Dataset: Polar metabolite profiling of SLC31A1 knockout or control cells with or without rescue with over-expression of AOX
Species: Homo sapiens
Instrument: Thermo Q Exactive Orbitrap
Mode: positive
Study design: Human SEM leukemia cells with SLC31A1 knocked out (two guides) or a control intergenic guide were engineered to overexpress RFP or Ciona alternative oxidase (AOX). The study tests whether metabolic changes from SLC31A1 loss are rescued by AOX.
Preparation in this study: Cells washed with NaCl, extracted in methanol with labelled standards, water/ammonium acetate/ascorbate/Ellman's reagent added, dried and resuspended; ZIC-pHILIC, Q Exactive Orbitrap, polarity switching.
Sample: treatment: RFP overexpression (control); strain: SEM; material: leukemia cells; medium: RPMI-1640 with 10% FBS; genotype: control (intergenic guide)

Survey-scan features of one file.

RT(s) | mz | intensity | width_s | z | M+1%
437 | 399.144 | 5.0e4 | 12 | - | -
439 | 208.045 | 2.1e5 | 69 | - | -
439 | 130.061 | 6.1e4 | 38 | - | -
439 | 192.100 | 5.3e4 | 12 | - | -
439 | 199.060 | 5.2e4 | 31 | - | -
439 | 257.090 | 4.6e4 | 15 | - | -
439 | 75.055 | 4.5e4 | 23 | - | -
439 | 431.077 | 4.4e4 | 12 | - | -
439 | 182.073 | 4.1e4 | 8 | - | -
440 | 428.092 | 1.4e5 | 19 | - | -
440 | 318.117 | 8.1e4 | 56 | - | -
440 | 130.123 | 6.8e4 | 30 | - | -
440 | 498.083 | 6.0e4 | 9 | - | -
440 | 319.076 | 4.6e4 | 18 | - | -
440 | 295.210 | 3.9e4 | 8 | - | -
440 | 274.274 | 3.8e4 | 21 | - | -
440 | 110.060 | 3.1e4 | 18 | - | -
442 | 128.071 | 2.7e5 | 17 | - | -
442 | 201.051 | 1.4e5 | 29 | - | -
442 | 786.158 | 1.2e5 | 14 | - | -
442 | 136.112 | 4.7e4 | 32 | - | -
442 | 227.184 | 4.2e4 | 27 | - | -
443 | 333.128 | 2.2e5 | 60 | - | -
443 | 153.066 | 1.5e5 | 17 | - | -
443 | 122.081 | 1.4e5 | 14 | - | -
443 | 327.102 | 1.4e5 | 56 | - | -
443 | 379.086 | 7.8e4 | 29 | - | -
443 | 466.154 | 5.3e4 | 57 | - | -
445 | 229.155 | 8.7e4 | 21 | - | -
445 | 246.001 | 5.9e4 | 44 | - | -
445 | 170.045 | 4.7e4 | 52 | - | -
445 | 133.069 | 4.1e4 | 14 | - | -
445 | 147.077 | 4.1e4 | 17 | - | -
446 | 144.029 | 6.6e4 | 50 | - | -
446 | 332.145 | 5.1e4 | 26 | - | -
446 | 80.049 | 3.1e4 | 8 | - | -
448 | 235.101 | 7.9e4 | 61 | - | -
448 | 303.118 | 6.6e4 | 45 | - | -
449 | 214.180 | 4.1e4 | 26 | - | -
449 | 405.099 | 3.5e4 | 12 | - | -
451 | 233.113 | 1.2e5 | 35 | - | -
451 | 89.035 | 9.2e4 | 23 | - | -
451 | 286.055 | 7.9e4 | 26 | - | -
451 | 164.067 | 7.7e4 | 48 | - | -
451 | 318.080 | 6.5e4 | 84 | - | -
451 | 247.057 | 4.5e4 | 9 | - | -
452 | 236.014 | 1.7e5 | 27 | - | -
452 | 253.111 | 8.8e4 | 48 | - | -
452 | 512.160 | 5.8e4 | 61 | - | -
452 | 186.040 | 4.8e4 | 20 | - | -
452 | 469.094 | 4.6e4 | 21 | - | -
452 | 401.068 | 4.4e4 | 26 | - | -
454 | 191.103 | 1.1e5 | 27 | - | -
454 | 329.047 | 5.3e4 | 21 | - | -
454 | 224.039 | 4.0e4 | 21 | - | -
454 | 139.087 | 3.2e4 | 15 | - | -
455 | 261.108 | 1.3e5 | 66 | - | -
455 | 385.073 | 9.3e4 | 39 | - | -
455 | 177.160 | 7.6e4 | 54 | - | -
455 | 228.232 | 4.2e4 | 26 | - | -
457 | 230.113 | 3.1e5 | 15 | - | -
457 | 285.071 | 8.6e4 | 78 | - | -
457 | 344.096 | 7.3e4 | 72 | - | -
457 | 212.055 | 5.7e4 | 35 | - | -
457 | 482.149 | 4.5e4 | 27 | - | -
457 | 377.070 | 4.0e4 | 11 | - | -
458 | 302.086 | 1.1e5 | 94 | - | -
458 | 318.128 | 1.1e5 | 12 | - | -
458 | 123.041 | 6.1e4 | 29 | - | -
458 | 248.124 | 5.0e4 | 27 | - | -
458 | 290.269 | 4.7e4 | 24 | - | -
458 | 372.091 | 3.6e4 | 14 | - | -
460 | 351.042 | 2.4e5 | 12 | - | -
460 | 390.102 | 1.0e5 | 42 | - | -
460 | 277.089 | 8.8e4 | 18 | - | -
460 | 448.117 | 5.5e4 | 9 | - | -
460 | 205.082 | 4.9e4 | 20 | - | -
460 | 289.103 | 4.3e4 | 11 | - | -
460 | 431.093 | 4.1e4 | 21 | - | -
460 | 175.090 | 3.5e4 | 8 | - | -
461 | 144.102 | 7.1e4 | 14 | - | -
461 | 413.068 | 7.0e4 | 26 | - | -
461 | 443.078 | 5.9e4 | 20 | - | -
461 | 361.074 | 5.8e4 | 30 | - | -
461 | 156.138 | 4.7e4 | 18 | - | -
461 | 331.001 | 4.2e4 | 18 | - | -
461 | 460.203 | 3.8e4 | 11 | - | -
463 | 246.097 | 2.3e5 | 29 | - | -
463 | 510.145 | 6.3e4 | 29 | - | -
463 | 346.086 | 6.1e4 | 17 | - | -
464 | 391.086 | 2.3e5 | 60 | - | -
464 | 376.094 | 1.5e5 | 18 | - | -
464 | 447.112 | 1.2e5 | 41 | - | -
464 | 292.083 | 9.2e4 | 17 | - | -
464 | 249.080 | 7.0e4 | 24 | - | -
464 | 120.062 | 6.3e4 | 15 | - | -
464 | 347.058 | 5.4e4 | 26 | - | -
464 | 238.082 | 4.5e4 | 11 | - | -
466 | 250.111 | 1.9e5 | 33 | - | -
466 | 316.063 | 1.3e5 | 59 | - | -
466 | 384.112 | 5.1e4 | 12 | - | -
466 | 335.058 | 4.6e4 | 15 | - | -
466 | 389.069 | 4.1e4 | 29 | - | -
466 | 457.075 | 4.0e4 | 8 | - | -
467 | 173.092 | 2.9e5 | 18 | - | -
467 | 403.084 | 1.6e5 | 71 | - | -
467 | 213.124 | 1.1e5 | 78 | - | -
467 | 331.113 | 8.3e4 | 105 | - | -
467 | 435.063 | 5.4e4 | 12 | - | -
469 | 359.038 | 2.7e5 | 9 | - | -
469 | 243.097 | 1.0e5 | 34 | - | -
469 | 528.101 | 9.9e4 | 9 | - | -
469 | 161.165 | 6.9e4 | 35 | - | -
469 | 250.988 | 6.7e4 | 76 | - | -
469 | 209.004 | 6.6e4 | 11 | - | -
469 | 358.042 | 5.7e4 | 6 | - | -
469 | 355.063 | 5.6e4 | 29 | - | -
469 | 270.118 | 5.4e4 | 27 | - | -
469 | 256.045 | 5.4e4 | 15 | - | -
469 | 360.091 | 4.7e4 | 14 | - | -
469 | 392.089 | 3.5e4 | 23 | - | -
470 | 430.090 | 2.0e5 | 56 | - | -
470 | 170.129 | 1.9e5 | 27 | - | -
470 | 376.133 | 9.2e4 | 56 | - | -
470 | 151.030 | 8.6e4 | 16 | - | -
470 | 244.129 | 8.4e4 | 16 | - | -
470 | 331.064 | 4.3e4 | 23 | - | -
472 | 221.065 | 1.5e5 | 13 | - | -
472 | 205.191 | 1.4e5 | 100 | - | -
472 | 349.087 | 7.4e4 | 63 | - | -
472 | 121.040 | 5.7e4 | 7 | - | -
472 | 336.128 | 5.5e4 | 39 | - | -
472 | 354.102 | 5.2e4 | 9 | - | -
472 | 374.997 | 5.0e4 | 7 | - | -
473 | 331.043 | 2.7e5 | 13 | - | -
473 | 196.060 | 2.2e5 | 27 | - | -
473 | 326.088 | 2.1e5 | 13 | - | -
473 | 172.061 | 2.1e5 | 94 | - | -
473 | 403.097 | 1.7e5 | 46 | - | -
473 | 163.071 | 1.5e5 | 21 | - | -
473 | 178.123 | 1.3e5 | 25 | - | -
473 | 217.071 | 9.2e4 | 43 | - | -
473 | 304.085 | 7.1e4 | 16 | - | -
473 | 346.112 | 5.4e4 | 38 | - | -
475 | 319.004 | 3.0e5 | 18 | - | -
475 | 149.027 | 3.0e5 | 12 | - | -
475 | 216.050 | 2.9e5 | 19 | - | -
475 | 385.127 | 2.5e5 | 15 | - | -
475 | 102.128 | 2.3e5 | 27 | - | -
475 | 500.105 | 1.8e5 | 12 | - | -
475 | 277.074 | 1.6e5 | 30 | - | -
475 | 333.059 | 1.4e5 | 16 | - | -
475 | 178.035 | 1.3e5 | 42 | - | -
475 | 400.123 | 1.0e5 | 6 | - | -
475 | 330.047 | 6.9e4 | 7 | - | -
475 | 316.101 | 6.7e4 | 79 | - | -
475 | 200.017 | 6.1e4 | 15 | - | -
475 | 788.609 | 5.8e4 | 35 | - | -
476 | 192.058 | 3.2e5 | 22 | - | -
476 | 195.061 | 3.2e5 | 40 | - | -
476 | 229.082 | 2.3e5 | 45 | - | -
476 | 247.129 | 1.9e5 | 15 | - | -
476 | 191.980 | 1.8e5 | 24 | - | -
476 | 502.121 | 1.3e5 | 10 | - | -
476 | 264.107 | 1.1e5 | 36 | - | -
476 | 334.112 | 1.1e5 | 56 | - | -
476 | 271.093 | 1.0e5 | 33 | - | -
476 | 319.022 | 9.1e4 | 13 | - | -
476 | 328.103 | 8.7e4 | 15 | - | -
476 | 154.044 | 8.7e4 | 33 | - | -
476 | 384.091 | 8.1e4 | 21 | - | -
476 | 370.133 | 7.2e4 | 70 | - | -
476 | 291.118 | 6.3e4 | 41 | - | -
478 | 471.113 | 1.5e5 | 12 | - | -
478 | 302.052 | 1.3e5 | 13 | - | -
478 | 325.030 | 8.8e4 | 7 | - | -
478 | 136.062 | 7.4e4 | 16 | - | -
478 | 496.093 | 6.8e4 | 12 | - | -
478 | 322.112 | 6.8e4 | 56 | - | -
479 | 98.984 | 1.2e5 | 16 | - | -
479 | 494.150 | 1.1e5 | 18 | - | -
479 | 554.132 | 1.1e5 | 21 | - | -
479 | 335.097 | 1.1e5 | 54 | - | -
479 | 180.087 | 7.9e4 | 25 | - | -
479 | 374.106 | 7.8e4 | 60 | - | -
479 | 211.071 | 6.1e4 | 45 | - | -
481 | 446.052 | 3.1e5 | 9 | - | -
481 | 444.055 | 2.7e5 | 9 | - | -
481 | 810.128 | 2.5e5 | 15 | 1 | 31
481 | 499.056 | 2.4e5 | 9 | - | -
481 | 354.082 | 2.3e5 | 13 | - | -
481 | 707.070 | 1.9e5 | 9 | - | -
481 | 336.072 | 1.8e5 | 21 | - | -
481 | 179.041 | 1.8e5 | 9 | - | -
481 | 173.021 | 1.8e5 | 13 | - | -
481 | 448.049 | 1.7e5 | 10 | - | -
481 | 160.024 | 1.7e5 | 40 | - | -
481 | 501.053 | 1.7e5 | 9 | - | -
481 | 285.046 | 1.6e5 | 9 | - | -
481 | 497.059 | 1.6e5 | 9 | - | -
